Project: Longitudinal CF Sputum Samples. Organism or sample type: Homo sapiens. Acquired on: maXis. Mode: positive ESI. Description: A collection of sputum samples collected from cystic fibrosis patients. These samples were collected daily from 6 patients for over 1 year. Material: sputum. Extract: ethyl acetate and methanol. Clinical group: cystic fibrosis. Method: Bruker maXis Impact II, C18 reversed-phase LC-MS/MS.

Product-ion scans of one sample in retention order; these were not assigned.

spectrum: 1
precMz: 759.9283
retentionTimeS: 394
x: [138.054,139.058,168.064,179.035,184.073,186.075,204.086,256.085,264.268,274.091,292.100,293.109,337.275,338.273,339.292,366.137,367.140,392.294,420.323,502.495,520.503,521.510,577.518,615.565,619.593,620.603,657.231,682.565]
y: [9.5,5.2,9.1,5.8,100.0,5.8,31.6,4.9,11.9,47.6,18.2,5.7,7.4,5.3,34.5,38.0,5.5,5.8,8.9,7.6,26.7,7.9,5.8,5.6,7.8,7.6,6.0,5.8]

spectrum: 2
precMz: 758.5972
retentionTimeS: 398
x: [138.054,167.034,168.065,184.072,185.074,186.077,196.059,204.087,264.266,265.271,274.092,292.101,337.277,339.284,366.139,520.509,521.509]
y: [8.7,4.0,3.8,100.0,3.5,4.0,4.9,9.0,20.3,5.8,17.5,6.1,3.3,8.5,6.7,11.9,3.5]

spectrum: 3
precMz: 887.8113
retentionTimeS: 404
x: [120.077,123.115,124.998,143.115,161.088,177.090,185.164,282.281,314.144,339.285,357.184,403.196,437.193,454.297,476.276,485.253,524.291,581.216,625.528,626.517,627.527,628.531,629.549,630.549,631.554,674.395,871.483,885.540]
y: [10.4,7.3,6.9,6.5,9.0,7.1,7.3,8.4,11.2,7.3,6.9,7.3,8.1,9.0,11.0,11.3,6.5,6.7,24.4,7.6,29.9,13.0,100.0,35.9,13.2,8.8,6.5,11.2]

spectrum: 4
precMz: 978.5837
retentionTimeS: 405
x: [155.016,184.074,264.270,265.272,313.272,314.277,339.284,436.281,437.285,438.285,454.292,455.296,456.298,476.276,497.332,499.250,518.315,519.330,524.299,526.291,527.297,613.614,614.620,631.618,632.624,954.491,957.742,976.501]
y: [6.0,5.9,5.8,5.0,40.4,7.3,17.8,26.7,8.5,4.9,100.0,19.7,10.5,6.7,9.1,4.4,8.8,6.4,5.8,5.2,4.6,7.3,6.4,13.2,10.0,4.3,6.0,4.3]

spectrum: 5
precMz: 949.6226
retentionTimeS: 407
x: [104.107,184.070,264.268,339.289,496.340,497.339,498.354,518.321,519.318,520.321,575.596,588.586,604.598,605.615,606.603]
y: [10.6,4.0,6.8,4.4,100.0,28.8,4.4,24.3,6.2,3.2,3.2,3.3,16.5,5.4,3.2]

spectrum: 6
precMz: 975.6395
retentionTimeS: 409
x: [104.106,184.073,264.268,478.331,496.338,497.343,612.610,630.615,631.621,954.717,955.728]
y: [5.0,5.0,11.1,3.1,100.0,26.7,3.6,21.0,11.7,4.8,3.1]

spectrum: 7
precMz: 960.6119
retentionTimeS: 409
x: [339.288,340.291,341.294,480.308,481.308,482.316]
y: [100.0,22.2,4.1,38.9,8.2,3.3]

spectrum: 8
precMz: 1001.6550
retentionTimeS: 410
x: [184.072,339.288,340.292,480.307,522.353,523.359,524.361,544.344]
y: [36.6,19.1,7.1,11.0,100.0,23.2,3.4,4.0]

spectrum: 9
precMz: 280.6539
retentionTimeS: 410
x: [109.100,118.920,125.003,136.933,149.008,149.030,154.943,161.096,161.138,167.031,172.953,180.959,181.023,184.072,185.080,190.961,191.077,192.957,210.968,214.959,216.981,219.063,228.972,240.098,241.109,246.990,255.120,259.010]
y: [14.9,15.6,41.8,52.7,14.9,14.4,36.7,12.8,12.5,12.9,40.9,24.0,35.0,100.0,16.9,37.9,16.3,24.8,13.3,17.4,59.1,16.5,16.8,93.6,14.9,16.3,16.0,15.6]

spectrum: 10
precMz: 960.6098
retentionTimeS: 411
x: [86.099,184.077,186.085,211.152,242.148,264.270,274.087,339.290,340.290,368.153,394.268,478.289,480.307,485.265,518.335,520.505,522.355,523.345,524.302,524.357,544.335,545.339,610.360,615.637,626.156,778.635,880.772,886.632]
y: [6.3,24.3,5.7,6.0,7.8,9.6,6.2,100.0,33.0,5.8,6.3,6.0,49.3,9.6,5.5,6.8,39.4,7.5,5.9,6.3,80.3,37.2,5.6,6.1,8.2,13.6,5.6,5.5]

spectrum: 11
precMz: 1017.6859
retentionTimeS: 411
x: [86.096,105.112,136.072,184.074,339.297,366.140,390.305,480.299,483.242,485.271,496.339,497.344,504.341,518.322,522.358,523.357,524.354,534.229,544.339,545.337,546.342,555.290,605.544,621.876,747.765,1003.562,1015.549,1017.689]
y: [6.7,5.8,5.9,41.6,10.3,10.4,6.4,7.2,5.9,6.2,100.0,12.8,12.7,7.4,79.3,29.4,6.8,6.7,70.5,8.5,14.5,6.0,8.4,6.6,8.1,5.9,6.0,40.6]

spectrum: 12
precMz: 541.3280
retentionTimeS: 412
x: [86.095,100.077,105.111,146.982,163.150,164.991,184.072,209.055,221.079,240.102,246.142,247.243,265.236,280.117,337.199,339.285,340.299,349.199,372.681,457.202,475.217,485.266,485.503,511.787,523.350,538.009,539.245,541.331]
y: [12.0,7.4,5.8,25.3,6.0,4.7,15.9,4.5,5.7,7.6,4.9,5.9,5.5,4.6,4.6,45.8,17.7,6.2,4.9,4.8,14.8,100.0,6.5,4.6,5.4,5.4,4.7,9.7]

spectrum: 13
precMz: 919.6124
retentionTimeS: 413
x: [299.292,339.290,340.292,397.269,398.288,419.249,422.301,440.313,441.312,462.301,463.302,480.305,481.310,505.335,655.550]
y: [7.1,61.4,10.8,23.4,3.4,3.1,16.8,72.4,14.3,18.2,6.6,100.0,20.5,3.1,3.2]

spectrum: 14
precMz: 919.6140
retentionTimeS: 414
x: [104.106,136.084,184.071,216.056,284.290,339.288,340.288,341.303,366.138,397.270,398.272,419.254,422.299,423.310,438.294,439.302,440.310,441.319,460.355,462.294,463.299,480.307,481.311,482.357,483.364,504.348,512.202,605.556]
y: [11.1,4.9,5.2,6.2,5.5,63.1,7.6,5.9,5.4,22.9,10.5,8.5,12.2,5.5,29.6,16.5,61.0,17.2,5.6,35.4,6.7,100.0,34.6,58.0,35.1,17.3,4.9,4.9]

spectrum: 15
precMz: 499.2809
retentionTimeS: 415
x: [104.106,120.965,184.075,313.274,339.289,340.287,361.271,441.237,457.200,459.247,460.250,475.212,476.212,479.206,482.355,493.220,496.341,497.341]
y: [14.8,3.6,21.4,6.5,21.5,3.4,11.1,19.6,4.0,100.0,5.6,27.3,3.2,3.7,12.0,5.4,11.4,4.4]

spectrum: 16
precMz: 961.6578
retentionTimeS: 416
x: [104.106,184.073,339.287,438.295,480.307,482.359,483.360,504.343,522.354,523.357,524.359]
y: [5.3,7.6,3.9,3.4,9.9,34.9,7.3,3.0,100.0,27.6,5.3]

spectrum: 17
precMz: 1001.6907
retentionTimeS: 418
x: [104.108,184.073,480.343,481.345,482.359,483.358,502.324,504.346,522.355,523.358,524.362,544.339,1001.693]
y: [11.2,9.3,63.6,25.0,19.9,3.3,3.6,4.9,100.0,34.9,10.1,7.3,25.9]

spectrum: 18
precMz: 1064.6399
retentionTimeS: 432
x: [184.072,204.083,310.308,340.124,341.308,367.136,447.316,464.202,464.309,465.318,466.327,494.357,509.365,520.503,605.540,611.540,623.340,634.812,647.684,694.481,731.961,742.568,744.589,745.429,767.569,792.600,794.617,809.424]
y: [19.5,6.2,6.2,6.8,17.3,8.7,7.9,6.8,100.0,27.2,6.4,6.8,6.3,11.1,10.3,6.8,6.4,6.3,8.3,6.8,9.3,8.0,10.3,7.2,9.0,8.2,6.3,7.2]

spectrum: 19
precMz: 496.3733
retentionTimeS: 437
x: [84.079,98.983,104.106,105.113,109.105,113.061,124.999,127.031,149.134,155.019,177.163,184.072,185.076,191.070,199.056,201.117,240.101,309.171,322.312,323.310,353.304,354.306,393.289,394.290,452.362,476.343,494.350,496.375]
y: [4.7,4.9,21.7,4.3,6.9,4.2,38.8,4.8,4.7,9.9,6.5,69.4,8.6,4.4,5.0,4.6,11.5,4.2,23.6,11.1,100.0,23.6,27.6,8.9,6.8,4.9,6.9,18.6]

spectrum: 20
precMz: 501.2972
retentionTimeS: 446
x: [127.077,133.095,145.993,194.996,203.142,245.224,291.224,313.171,341.308,359.245,361.274,362.293,363.282,443.250,461.264,462.259,485.343,486.306]
y: [4.2,3.4,3.9,4.0,3.6,3.1,4.9,3.1,9.0,3.2,20.3,3.6,5.3,8.9,100.0,6.4,3.8,3.5]

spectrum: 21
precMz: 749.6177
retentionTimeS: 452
x: [184.073,185.076,361.272,387.286,605.548,606.557,746.597,747.603]
y: [100.0,11.9,7.2,4.3,12.0,6.6,3.3,3.3]

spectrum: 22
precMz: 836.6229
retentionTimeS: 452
x: [184.073,185.074,207.997,217.156,338.280,361.270,362.273,363.294,387.284,389.302,400.337,474.368,575.502,576.503,652.600,653.545,695.645,696.633,777.581,834.616,836.611]
y: [100.0,11.0,3.3,3.6,3.2,30.2,5.0,3.2,3.2,6.1,5.8,6.3,9.5,5.8,3.1,6.6,8.0,4.2,3.3,3.4,7.0]

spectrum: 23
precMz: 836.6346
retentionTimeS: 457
x: [91.053,125.004,125.136,184.073,185.077,203.173,208.004,215.147,361.274,362.278,363.283,376.394,389.311,422.086,466.332,470.463,474.369,475.373,510.396,532.368,575.502,632.567,651.530,653.564,655.574,694.626,695.630,697.652]
y: [4.8,4.6,3.3,100.0,4.4,3.9,4.6,4.0,15.7,5.1,5.5,5.7,5.5,3.2,8.7,3.4,10.3,3.5,3.8,8.9,12.0,3.2,5.5,6.1,5.2,3.8,6.7,6.4]

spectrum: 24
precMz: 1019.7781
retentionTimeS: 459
x: [104.106,204.087,244.128,284.205,292.099,466.331,508.377,510.391,511.392,512.387,532.372,550.382,551.383,613.496,738.464,746.598,759.557,1017.760,1019.782]
y: [7.5,4.3,4.6,3.4,4.7,11.0,17.5,100.0,25.5,3.5,6.5,4.3,4.1,5.6,3.3,3.1,3.7,6.6,23.8]

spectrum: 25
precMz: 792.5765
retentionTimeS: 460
x: [184.073,185.075,265.252,603.531,604.535,605.549,606.549,607.556,733.512,792.584]
y: [100.0,6.7,3.2,3.5,3.2,70.4,32.1,6.3,4.5,5.0]

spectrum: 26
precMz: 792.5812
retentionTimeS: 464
x: [184.073,185.076,265.254,341.304,352.285,603.537,604.538,605.549,606.551,607.554,788.611,789.624]
y: [100.0,6.9,3.3,3.4,3.5,3.6,4.7,69.4,27.2,8.5,5.8,3.0]

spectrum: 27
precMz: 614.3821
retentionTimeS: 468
x: [96.043,126.054,138.055,150.051,168.065,169.065,186.076,204.090,205.093,233.154,252.267,253.145,264.267,265.269,282.277,303.232,305.150,349.140,357.279,359.141,366.139,414.173,491.517,502.498,503.497,504.505,520.507,521.508]
y: [9.1,4.5,65.7,5.7,49.2,5.0,12.7,16.1,5.7,5.5,6.7,7.5,100.0,9.6,9.8,4.5,5.9,5.1,4.5,5.9,8.7,4.2,4.4,30.8,8.4,8.3,45.0,14.5]

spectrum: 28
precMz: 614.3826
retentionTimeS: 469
x: [86.101,133.086,138.056,140.069,144.064,163.147,168.066,177.110,186.074,187.078,204.085,205.091,233.150,256.267,264.270,265.269,266.283,282.277,366.139,415.260,490.509,502.494,503.497,504.509,505.511,505.549,520.508,521.513]
y: [7.1,7.7,71.7,8.6,19.2,6.1,51.3,6.3,28.4,6.9,52.8,6.0,8.8,9.4,100.0,23.5,6.0,20.5,20.1,15.6,7.2,20.8,9.4,8.5,6.0,7.0,64.3,34.8]

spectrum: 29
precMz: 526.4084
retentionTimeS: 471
x: [102.093,123.082,123.118,149.132,184.076,255.229,256.230,312.288,313.291,314.297,317.243,339.303,341.306,342.308,526.408]
y: [9.2,3.8,12.0,3.3,6.5,30.3,10.5,100.0,19.8,4.0,3.1,4.1,13.2,10.0,14.6]

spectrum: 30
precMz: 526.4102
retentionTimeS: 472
x: [86.096,95.088,102.091,104.108,123.116,184.072,255.233,256.237,312.289,313.293,314.296,338.303,340.319,341.296,354.294,506.355,526.413]
y: [3.4,3.5,16.0,5.7,5.7,6.1,56.4,13.3,100.0,33.9,3.5,6.2,3.4,4.3,3.1,4.1,10.5]

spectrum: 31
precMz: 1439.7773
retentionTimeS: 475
x: [184.076,605.228,683.319,687.545,705.338,718.586,724.611,736.575,751.546,760.586,766.572,772.627,782.389,783.367,796.622,800.740,968.476,969.494,974.415,1038.985,1074.483,1296.708,1299.658,1300.671,1370.730,1371.700,1395.724,1439.780]
y: [8.2,8.8,16.0,7.3,7.2,8.4,7.9,9.5,7.2,8.7,8.1,8.7,32.3,12.9,7.6,7.5,11.4,13.6,12.1,8.2,10.2,8.3,8.1,8.7,9.2,8.4,7.2,100.0]

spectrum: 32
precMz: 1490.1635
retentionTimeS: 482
x: [184.071,364.289,366.138,605.545,734.576,735.576,735.623,744.584,745.591,746.570,746.632,747.598,754.605,758.577,759.566,760.585,761.585,762.587,763.592,768.561,770.598,772.620,786.600,788.617,789.600,794.500,826.662,1488.160]
y: [18.2,5.8,7.5,5.7,22.9,10.4,6.1,22.4,10.4,12.1,9.0,11.4,5.9,36.4,10.9,100.0,47.1,29.7,9.0,8.0,11.5,10.6,13.2,8.4,7.6,6.4,8.0,15.0]

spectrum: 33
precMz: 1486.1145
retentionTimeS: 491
x: [184.074,512.189,720.607,721.597,732.545,734.560,735.572,736.574,742.537,744.573,754.584,758.577,759.568,760.504,760.583,760.999,761.590,762.599,766.574,782.582,783.553,785.597,786.600,788.614,789.624,1481.166,1482.183,1483.169]
y: [19.8,4.8,3.6,5.1,6.9,29.9,20.1,5.6,3.7,8.7,3.7,25.9,40.4,4.4,100.0,5.6,47.2,13.8,3.9,6.7,3.8,5.8,5.0,4.0,4.6,7.9,5.8,5.0]

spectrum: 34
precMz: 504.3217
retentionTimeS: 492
x: [184.070,263.046,264.051,319.109,320.111,321.128,337.122,375.171,376.176,377.180,394.188,431.234,432.237,487.294,488.295]
y: [3.1,16.0,5.5,37.8,11.2,3.1,3.3,100.0,22.6,5.4,3.1,29.4,11.0,9.9,5.3]

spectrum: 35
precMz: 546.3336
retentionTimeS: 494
x: [184.075,263.045,264.051,319.107,333.274,337.108,375.170,376.171,393.180,431.237,432.239,487.297]
y: [7.0,7.4,3.1,56.0,3.4,3.3,100.0,26.0,5.7,22.5,11.7,7.0]

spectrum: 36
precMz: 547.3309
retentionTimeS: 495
x: [97.065,115.076,137.054,263.041,264.048,319.109,340.215,375.171,376.046,376.177,378.183,431.228,432.237,443.257,487.293,488.360]
y: [3.5,4.2,3.1,4.9,3.8,32.7,3.6,100.0,3.2,14.7,3.2,20.7,10.2,3.6,10.1,3.0]

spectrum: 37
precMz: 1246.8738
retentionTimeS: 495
x: [99.086,184.073,293.129,361.268,520.334,680.446,714.397,720.587,732.610,742.562,744.577,756.559,757.556,758.567,759.569,760.584,761.584,761.675,762.594,766.562,768.603,772.629,773.609,780.562,782.562,783.581,786.583,810.598]
y: [3.6,22.4,3.9,4.3,4.5,3.2,3.4,4.5,3.1,3.6,4.7,9.8,7.4,43.4,34.0,100.0,54.8,3.2,8.7,3.7,3.8,3.1,3.3,4.2,7.7,3.1,4.4,5.0]

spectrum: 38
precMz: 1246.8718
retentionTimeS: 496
x: [184.072,361.260,362.272,630.557,676.271,724.519,734.562,742.561,744.589,749.634,756.558,757.544,758.562,759.572,760.584,761.587,762.596,764.594,766.559,780.561,782.570,783.556,784.585,788.609,806.563,808.602,810.611,818.603]
y: [22.9,3.1,3.0,3.3,3.9,3.2,5.2,3.3,3.3,3.4,6.1,3.9,47.7,18.0,100.0,42.0,16.0,3.7,5.7,5.5,6.9,5.2,4.3,4.8,5.1,4.7,4.0,3.3]

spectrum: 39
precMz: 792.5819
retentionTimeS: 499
x: [184.073,185.074,605.548,606.553,788.612,789.620]
y: [100.0,9.7,21.6,12.0,4.3,3.5]

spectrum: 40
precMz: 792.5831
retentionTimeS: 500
x: [184.073,185.076,186.077,605.547,606.553,607.556,788.614]
y: [100.0,7.9,3.2,21.8,11.9,3.6,4.3]

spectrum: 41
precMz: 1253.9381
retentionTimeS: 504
x: [184.073,366.135,734.564,756.556,758.567,759.574,760.581,761.586,762.596,766.570,768.587,782.567]
y: [16.0,4.7,3.3,4.1,45.1,16.3,100.0,38.2,12.6,3.6,3.7,6.0]

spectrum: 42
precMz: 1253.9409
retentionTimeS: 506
x: [184.073,744.596,758.569,759.570,760.584,761.587,762.583,782.568,783.576,797.626]
y: [14.9,3.7,54.1,18.6,100.0,44.2,13.7,10.9,4.5,3.4]

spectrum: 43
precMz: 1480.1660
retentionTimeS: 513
x: [184.072,229.161,702.572,718.565,719.578,720.591,721.593,724.530,726.559,734.568,735.576,736.565,744.607,746.590,752.565,756.550,756.587,758.510,758.569,759.561,760.583,761.589,774.621,780.587,810.607,1477.193,1478.157,1480.175]
y: [26.4,7.3,7.1,7.1,7.9,9.0,10.8,9.7,8.3,100.0,41.0,12.7,10.9,9.3,10.2,8.4,7.6,7.2,59.2,25.2,81.1,27.1,9.1,7.9,7.1,8.5,55.6,68.6]

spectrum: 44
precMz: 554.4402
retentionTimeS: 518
x: [86.097,123.114,154.026,283.262,284.267,300.292,325.160,340.321,341.322,554.442]
y: [3.2,6.2,3.4,40.0,7.0,3.0,3.9,100.0,31.0,11.7]

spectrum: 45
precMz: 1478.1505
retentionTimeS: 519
x: [184.068,362.285,705.585,719.582,720.581,721.591,724.532,732.580,734.568,734.729,735.576,744.593,745.614,746.609,748.614,750.533,756.569,758.566,759.575,760.583,761.593,762.585,772.598,774.643,775.633,780.542,1476.169,1478.141]
y: [13.3,11.1,10.9,7.4,20.0,16.4,14.6,15.3,84.1,8.2,42.9,13.8,7.5,28.4,20.9,13.8,12.9,41.3,26.1,76.3,29.2,17.2,20.6,21.1,14.6,17.7,16.6,100.0]

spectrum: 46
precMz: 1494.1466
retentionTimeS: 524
x: [184.074,605.540,725.538,732.548,734.566,735.570,736.571,744.599,745.599,746.601,747.606,750.542,758.565,760.580,760.647,761.590,762.586,768.552,768.588,770.609,772.613,774.635,789.680,793.602,1490.194,1491.196,1492.132,1494.144]
y: [15.3,6.0,6.8,4.1,15.8,7.2,5.7,29.7,10.8,22.4,13.2,4.1,8.8,39.6,3.9,10.8,9.2,3.8,4.2,14.8,13.6,4.4,4.0,4.4,8.1,7.5,32.6,100.0]

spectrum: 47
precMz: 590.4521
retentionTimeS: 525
x: [86.101,95.085,104.107,105.110,124.998,181.026,184.072,185.076,240.098,588.436,590.450]
y: [3.8,3.1,94.3,9.6,34.4,5.5,100.0,7.2,5.7,9.0,89.6]

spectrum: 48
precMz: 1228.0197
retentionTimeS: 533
x: [184.073,366.138,540.523,718.579,734.570,744.596,758.567,759.574,760.393,760.584,760.792,761.595,762.592,766.573,782.567,783.563,792.600,796.631,808.569,810.587,835.639,836.657,876.661]
y: [26.6,7.8,3.4,3.4,6.9,3.0,26.4,14.2,3.7,100.0,3.6,40.5,17.1,6.0,6.6,3.5,3.6,3.8,4.0,3.6,4.4,3.0,3.5]

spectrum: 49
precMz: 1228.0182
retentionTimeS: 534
x: [184.071,184.152,204.084,366.139,366.226,603.517,734.569,741.571,744.580,748.600,751.548,758.566,759.573,760.500,760.582,761.585,762.595,763.605,774.624,780.538,782.568,783.570,786.592,809.570,810.614,811.585]
y: [26.7,3.3,5.3,12.0,3.3,3.2,4.8,3.7,4.2,3.5,3.5,29.6,8.5,3.6,100.0,40.6,17.5,3.0,3.2,3.0,14.5,9.9,6.4,3.2,3.8,3.1]

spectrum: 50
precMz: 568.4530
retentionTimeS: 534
x: [99.045,99.082,102.094,104.106,109.100,110.101,123.084,123.117,149.127,151.076,168.087,184.071,281.120,291.153,295.112,311.291,313.294,322.204,326.305,368.351,369.351,370.354,398.907,548.374,549.376,550.393,565.476,568.449]
y: [7.0,6.4,7.5,7.5,6.0,7.9,5.6,14.5,7.6,8.7,5.1,8.7,6.0,5.6,6.2,33.1,7.6,7.1,8.1,100.0,20.7,9.8,7.2,8.3,7.7,5.8,8.1,29.9]

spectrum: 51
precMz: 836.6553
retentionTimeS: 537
x: [184.073,185.078,361.271,362.273,363.287,389.307,474.367,651.533,652.590,653.543,653.596,695.629,697.649,776.593,777.574,834.596]
y: [100.0,6.0,11.0,4.9,7.3,3.3,9.8,3.5,4.2,4.2,4.0,3.8,4.0,10.1,3.9,8.3]
